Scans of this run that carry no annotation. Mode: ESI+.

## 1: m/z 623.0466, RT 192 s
245.9397 9 | 269.9406 14 | 287.9525 10 | 289.9482 23 | 290.9321 12 | 291.9369 8 | 309.9522 9 | 311.9487 13 | 329.9630 10 | 331.9551 21 | 349.9634 8 | 351.9601 14 | 373.9629 10 | 393.9683 41 | 395.9662 8 | 413.9751 25 | 415.9713 19 | 455.9825 22 | 475.9890 36 | 477.9887 35 | 540.0021 100 | 558.0125 35

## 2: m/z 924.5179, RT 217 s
193.0943 21 | 211.1052 17 | 229.1119 13 | 267.1768 43 | 269.1401 14 | 303.1286 13 | 313.1656 61 | 321.1373 18 | 337.1791 23 | 551.2718 15 | 587.2938 15 | 653.3454 18 | 671.3539 44 | 672.3572 21 | 689.3674 38 | 690.3694 18 | 707.3754 41 | 708.3787 15 | 725.3859 45 | 726.3861 19 | 743.3966 100 | 744.4006 49

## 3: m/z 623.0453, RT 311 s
245.9424 8 | 267.9474 9 | 269.9439 14 | 274.9372 10 | 287.9507 10 | 289.9485 15 | 290.9301 11 | 311.9531 9 | 331.9539 20 | 351.9638 14 | 352.9464 8 | 373.9669 12 | 393.9681 35 | 411.9802 11 | 413.9755 24 | 415.9728 11 | 455.9852 25 | 475.9890 33 | 477.9889 33 | 540.0027 100 | 541.0021 14 | 558.0129 41

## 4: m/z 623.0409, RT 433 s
245.9420 9 | 269.9410 13 | 287.9525 9 | 289.9503 15 | 290.9324 9 | 291.9440 9 | 311.9540 13 | 329.9609 12 | 331.9563 29 | 349.9639 9 | 351.9665 11 | 393.9714 39 | 395.9694 12 | 413.9797 16 | 415.9715 18 | 455.9866 32 | 475.9944 28 | 477.9925 25 | 540.0042 100 | 541.0015 15 | 558.0153 37 | 623.0361 90

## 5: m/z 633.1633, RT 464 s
631.4309 100

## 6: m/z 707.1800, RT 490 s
705.4838 5 | 707.1706 100

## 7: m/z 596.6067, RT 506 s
283.2647 93 | 284.2686 17 | 311.2986 77 | 312.3257 91 | 313.3274 20 | 330.3371 10 | 340.3610 100 | 341.3650 27 | 358.3709 11

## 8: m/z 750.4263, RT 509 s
693.3527 11 | 694.3621 5 | 695.3488 5 | 709.3820 100 | 710.3834 48 | 711.3829 48 | 712.3834 15

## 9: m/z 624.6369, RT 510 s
311.2983 22 | 312.3014 6 | 340.3609 30 | 341.3607 5 | 475.9953 4 | 477.9929 7 | 540.0035 14 | 622.0292 100 | 622.6049 9 | 623.0359 13

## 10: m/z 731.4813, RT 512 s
686.4378 2 | 687.4606 3 | 688.4868 3 | 713.4686 10 | 714.4712 4 | 715.4758 2 | 731.4714 100

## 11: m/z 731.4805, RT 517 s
237.1170 2 | 485.3302 2 | 685.4356 1 | 686.4385 3 | 687.4760 5 | 688.4704 2 | 689.4738 1 | 713.4654 9 | 714.4622 5 | 731.4706 100

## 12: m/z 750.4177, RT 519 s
693.3487 12 | 694.3680 4 | 695.3483 6 | 709.3812 100 | 710.3863 38 | 711.3795 43 | 712.3862 12

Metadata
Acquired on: micrOTOF-Q II
Sample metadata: material: amphotericin B; run type: standard
Dataset: FiveStrainsEndophActinobLychnop AmpBStd
